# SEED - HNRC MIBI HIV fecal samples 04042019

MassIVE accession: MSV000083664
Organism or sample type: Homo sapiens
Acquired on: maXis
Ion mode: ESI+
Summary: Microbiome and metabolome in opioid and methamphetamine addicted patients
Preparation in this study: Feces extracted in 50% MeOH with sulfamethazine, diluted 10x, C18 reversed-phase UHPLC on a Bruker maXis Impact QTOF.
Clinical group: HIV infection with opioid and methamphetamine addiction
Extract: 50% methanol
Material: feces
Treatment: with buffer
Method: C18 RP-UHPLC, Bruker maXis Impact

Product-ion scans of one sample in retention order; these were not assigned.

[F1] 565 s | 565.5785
123.1189 3
142.9407 6
242.8492 2
281.3012 25
282.2853 99
283.2882 26
299.3118 24
300.3141 4
309.3322 17
310.3172 100
311.3209 18
312.3221 5
327.3446 26
328.3473 4
565.5793 6

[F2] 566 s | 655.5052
119.0879 6
149.1371 9
161.1345 7
163.1553 6
169.0454 9
201.1687 7
215.1837 7
243.2133 8
309.2626 10
319.1997 9
319.2515 6
320.2001 5
339.2792 6
355.2698 12
357.2871 74
358.2872 19
376.2670 41
377.2689 8
430.3103 6
619.4413 8
621.4603 7
634.6538 7
653.4199 7
653.4924 11
655.5038 100

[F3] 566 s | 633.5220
109.1033 9
135.1195 9
147.1193 8
158.9662 8
163.1503 9
165.0951 12
171.1232 8
189.1670 9
357.0712 8
391.2150 11
421.2773 16
449.3760 8
494.5060 100
495.5085 30
523.4652 10
541.4805 21
601.4365 19
615.5143 9
631.5082 11
633.5233 53

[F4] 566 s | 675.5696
95.0874 3
109.1019 3
121.1038 3
135.1200 6
149.1353 4
161.1358 6
163.1504 5
175.1516 3
177.1653 3
189.1667 4
195.1406 4
201.1666 3
203.1841 3
207.1420 3
215.1832 6
221.1591 7
229.1976 3
235.1759 5
247.1749 9
247.2469 4
261.1913 4
265.2578 3
275.2057 4
283.2679 6
284.2735 3
312.2950 2
326.3084 3
339.2745 7
340.2832 2
357.2862 100
358.2896 32
359.2961 4
536.5149 29
537.5195 10
538.5302 23
539.5344 4

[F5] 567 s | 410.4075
210.2256 11
211.2290 4
228.2367 100
229.2408 18

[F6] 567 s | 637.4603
135.1184 2
145.1048 2
149.1351 3
226.9571 2
264.2736 2
355.2656 7
356.2795 3
476.4877 4
494.4528 2
494.5035 31
495.5078 11
496.5265 2
542.4830 3
548.4396 2
581.3753 2
601.4355 5
603.4507 7
604.4415 3
634.1499 3
634.5209 15
635.1619 9
635.4749 10
637.4581 100

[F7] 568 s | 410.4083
210.2261 14
211.2309 3
228.2366 100
229.2402 17

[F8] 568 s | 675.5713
123.1207 3
133.1034 3
135.1189 4
147.1188 3
149.1343 5
161.1356 4
163.1489 3
189.1663 3
193.1265 3
195.1406 5
201.1699 3
215.1836 7
221.1588 8
229.1618 4
229.2022 3
243.2172 4
247.1737 5
247.2498 4
249.1854 3
261.1889 5
263.2042 3
265.2601 3
275.2063 6
283.2693 7
321.2635 5
339.2782 8
355.2731 4
357.2871 100
358.2900 33
359.2936 5
536.5192 41
537.5178 9
537.5516 9
538.5309 35
539.5377 7
673.5162 3

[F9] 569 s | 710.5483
107.0864 4
135.1182 4
147.1188 8
149.1373 6
158.0842 10
159.1200 7
161.1350 6
175.1518 5
201.1684 8
211.1520 10
213.1716 4
215.1832 15
225.1674 4
227.1466 6
229.1637 5
243.1782 4
243.2152 9
252.1672 5
264.2754 7
304.1980 4
318.2128 5
319.2470 8
321.2650 15
332.2289 4
337.2605 15
339.2751 27
340.2789 7
412.2921 17
414.3098 100
415.3130 26
416.3199 6
677.4859 4
707.1827 6
707.5190 66
708.1884 8
708.5242 24

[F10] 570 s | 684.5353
109.1012 7
133.1046 10
145.1047 29
146.1051 8
147.1190 9
149.1362 11
161.1361 9
199.1518 10
201.1704 17
213.1686 7
215.1832 9
227.1486 17
245.1573 23
262.2572 20
273.1906 14
280.2693 18
298.2820 10
299.2824 6
309.2632 100
310.2665 28
319.2477 11
337.2582 54
338.2617 18
355.2701 77
356.2732 26
412.2925 26
413.2963 9
430.3022 55
431.3059 14
540.5378 9
625.4282 7
626.4289 8
646.6379 8
664.6382 29
665.6459 14
682.6444 7

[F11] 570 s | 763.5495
184.0759 4
309.2602 2
337.2641 2
355.2713 3
415.3299 2
625.4320 2
704.5093 2
704.6329 4
717.5231 2
760.4987 3
761.5078 3
763.5498 100

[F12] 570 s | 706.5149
89.0619 3
147.1230 4
161.1335 7
184.0770 4
206.8952 3
211.1503 4
215.1856 5
233.1923 4
259.1702 3
281.2294 3
309.2639 9
319.2530 4
321.2614 6
337.2592 9
339.2803 4
342.0227 3
355.0776 8
355.2737 9
356.0769 3
356.2743 6
357.0784 5
412.2981 4
414.3073 20
415.3217 7
430.3073 6
566.5610 5
587.5620 3
690.5292 4
691.5328 4
703.4619 3
704.6298 4
706.5156 100
